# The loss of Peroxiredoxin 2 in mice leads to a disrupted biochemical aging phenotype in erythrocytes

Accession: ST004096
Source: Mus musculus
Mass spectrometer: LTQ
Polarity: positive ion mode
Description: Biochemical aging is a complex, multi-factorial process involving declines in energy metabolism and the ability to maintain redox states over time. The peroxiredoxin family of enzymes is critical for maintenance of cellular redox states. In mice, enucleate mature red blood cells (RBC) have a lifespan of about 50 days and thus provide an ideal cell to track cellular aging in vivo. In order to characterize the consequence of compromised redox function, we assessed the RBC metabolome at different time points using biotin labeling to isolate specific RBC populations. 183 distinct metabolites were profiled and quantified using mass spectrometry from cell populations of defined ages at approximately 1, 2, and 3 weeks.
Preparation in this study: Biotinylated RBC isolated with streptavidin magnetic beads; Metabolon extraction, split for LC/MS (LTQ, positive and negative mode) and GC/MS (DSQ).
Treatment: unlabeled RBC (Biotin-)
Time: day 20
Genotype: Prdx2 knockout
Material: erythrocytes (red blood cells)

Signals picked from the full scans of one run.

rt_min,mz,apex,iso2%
3.65,370.8,1.1e4,-
3.65,378.1,1.1e4,-
3.65,681.0,8.5e3,-
3.65,464.0,5.5e4,13
3.65,410.7,2.8e4,-
3.65,386.2,1.8e4,-
3.65,302.2,9.6e3,-
3.66,170.1,2.5e4,-
3.66,329.2,1.8e4,-
3.66,409.9,1.6e4,-
3.66,485.1,8.3e3,-
3.67,162.1,2.1e4,-
3.67,478.2,9.6e3,-
3.67,253.2,8.5e3,-
3.67,411.0,3.5e4,-
3.67,146.2,1.6e4,-
3.68,608.1,1.1e4,-
3.70,360.0,1.7e4,-
3.70,365.2,1.2e4,-
3.70,393.2,9.1e3,-
3.71,401.2,5.7e4,-
3.71,319.0,3.3e4,-
3.71,176.1,3.3e4,-
3.71,403.4,9.5e3,-
3.71,312.2,9.3e3,-
3.72,408.2,1.9e4,-
3.73,121.2,1.9e4,-
3.74,412.6,1.3e4,-
3.75,143.1,3.1e4,-
3.75,160.2,2.9e4,-
3.75,843.2,8.7e3,24
3.75,142.2,9.6e3,-
3.75,338.0,9.0e3,-
3.76,100.2,4.5e4,-
3.76,122.2,1.1e4,-
3.77,423.3,4.7e4,-
3.77,240.1,4.0e4,-
3.77,321.2,3.5e4,-
3.77,423.9,2.1e4,-
3.77,262.1,1.9e4,-
3.77,322.2,1.3e4,-
3.77,257.1,2.0e4,-
3.77,430.4,1.1e4,-
3.78,315.1,1.3e4,-
3.78,328.1,1.2e4,-
3.78,282.1,9.5e3,-
3.79,163.1,4.7e4,-
3.79,101.2,5.7e4,-
3.79,114.2,4.9e4,-
3.79,408.8,1.3e4,-
3.79,120.1,9.5e3,-
3.80,384.1,9.1e3,-
3.80,277.1,8.4e3,-
3.81,410.1,2.2e4,-
3.81,378.0,2.0e4,-
3.81,377.1,1.7e4,-
3.82,319.0,3.8e4,-
3.82,259.1,3.1e4,-
3.82,843.3,1.4e4,-
3.82,237.1,1.4e4,-
3.82,413.1,9.9e3,-
3.82,445.3,4.5e4,-
3.82,306.1,1.0e4,-
3.82,452.0,9.1e3,-
3.83,345.4,8.5e3,-
3.84,452.4,1.1e4,-
3.84,390.4,8.6e3,-
3.85,810.7,1.4e4,-
3.85,458.0,1.1e4,-
3.86,243.1,1.7e4,-
3.86,154.2,1.1e4,-
3.86,610.0,8.8e3,-
3.87,865.7,3.7e4,-
3.87,467.3,3.6e4,-
3.87,467.8,1.9e4,-
3.87,458.9,1.3e4,-
3.87,336.1,1.1e4,-
3.87,439.1,8.7e3,-
3.88,228.0,2.9e4,-
3.88,474.4,1.1e4,-
3.88,881.2,9.9e3,-
3.88,857.2,8.3e3,-
3.89,811.0,1.3e4,-
3.91,436.2,8.7e3,-
3.91,103.2,3.5e4,-
3.91,242.1,3.3e4,-
3.91,329.9,3.1e4,-
3.91,383.3,1.9e4,-
3.91,344.1,8.9e3,-
3.92,211.1,4.1e4,-
3.92,412.9,1.1e4,-
3.93,410.3,2.4e4,-
3.93,453.8,2.2e4,-
3.93,489.2,2.0e4,-
3.93,346.1,1.1e4,-
3.93,310.2,2.3e4,-
3.93,422.2,9.0e3,-
3.94,402.4,1.0e4,-
3.95,319.0,2.4e4,-
3.95,320.0,1.1e4,-
3.95,355.2,1.1e4,-
3.95,410.9,3.4e4,-
3.95,408.5,1.2e4,-
3.95,308.1,9.9e3,-
3.95,425.5,8.5e3,-
3.96,190.1,6.5e4,-
3.96,227.1,3.9e4,-
3.96,511.2,1.5e4,-
3.96,434.1,1.1e4,-
3.97,172.3,5.8e4,-
3.97,218.0,5.5e4,-
3.97,222.0,5.2e4,-
3.97,191.1,2.5e4,-
3.97,221.1,1.9e4,-
3.97,518.4,1.4e4,-
3.97,388.2,9.4e3,-
3.98,471.1,6.0e4,9
3.98,409.8,2.0e4,-
3.98,366.2,1.7e4,-
3.98,276.1,1.4e4,-
3.98,377.2,1.0e4,-
3.99,400.2,8.3e3,-
4.00,333.0,1.8e4,-
4.00,445.3,1.0e4,-
4.00,334.1,8.7e3,-
4.01,533.3,3.1e4,-
4.01,534.0,1.1e4,-
4.03,312.2,1.6e4,-
4.03,407.4,1.4e4,-
4.03,264.1,1.2e4,-
4.03,309.1,9.4e3,-
4.03,475.7,2.0e4,-
4.03,413.3,9.6e3,-
4.04,495.9,1.0e4,-
4.05,178.1,2.9e4,-
4.05,555.4,2.7e4,-
4.05,390.5,1.9e4,-
4.05,411.3,5.2e4,-
4.05,911.1,2.0e4,-
4.05,562.0,1.9e4,-
4.05,408.4,1.2e4,-
4.05,275.2,8.9e3,-
4.06,474.8,1.0e4,-
4.07,254.1,3.1e4,-
4.07,104.2,1.8e4,-
4.07,144.2,1.3e4,-
4.07,592.2,8.4e3,-
4.08,268.1,2.0e4,-
4.08,269.2,2.0e4,-
4.08,578.0,1.4e4,-
4.08,261.1,1.1e4,-
4.08,478.2,3.3e4,-
4.08,577.3,2.1e4,-
4.09,323.3,2.6e4,-
4.10,411.9,3.4e4,-
4.10,332.2,1.8e4,-
4.10,356.1,4.4e4,21
4.10,267.1,1.3e4,-
4.11,409.2,1.3e4,-
4.11,125.2,1.2e4,-
4.11,393.5,9.9e3,-
4.11,445.8,9.3e3,-
4.12,599.5,2.8e4,-
4.12,414.1,1.3e4,-
4.12,369.3,1.2e4,-
4.12,286.1,1.2e4,-
4.12,333.2,1.0e4,-
4.13,328.1,1.1e4,-
4.13,606.5,1.0e4,-
4.13,270.0,3.4e4,-
4.13,426.2,1.6e4,-
4.13,132.2,1.3e4,-
4.13,287.1,1.3e4,-
4.14,238.1,1.1e4,-
4.14,308.3,1.1e4,-
4.14,113.2,8.6e3,-
4.15,295.2,1.7e4,-
4.15,413.0,1.2e4,-
4.15,501.8,1.1e4,-
4.15,119.1,1.8e4,-
4.15,621.2,1.4e4,-
4.15,368.2,1.3e4,-
4.16,347.2,2.0e4,-
4.16,326.2,1.6e4,-
4.16,272.1,1.5e4,-
4.16,266.1,1.1e4,-
4.16,628.5,8.3e3,-
4.17,411.5,3.9e4,-
4.17,304.0,1.7e4,-
4.17,255.0,3.7e4,-
4.17,226.1,2.2e4,-
4.17,253.2,1.8e4,-
4.17,610.6,1.4e4,-
4.17,250.3,1.3e4,-
4.17,605.2,1.3e4,-
4.17,534.8,1.2e4,-
4.17,575.1,9.4e3,-
4.17,574.3,9.3e3,-
4.17,606.7,8.5e3,-
4.18,405.5,3.6e4,-
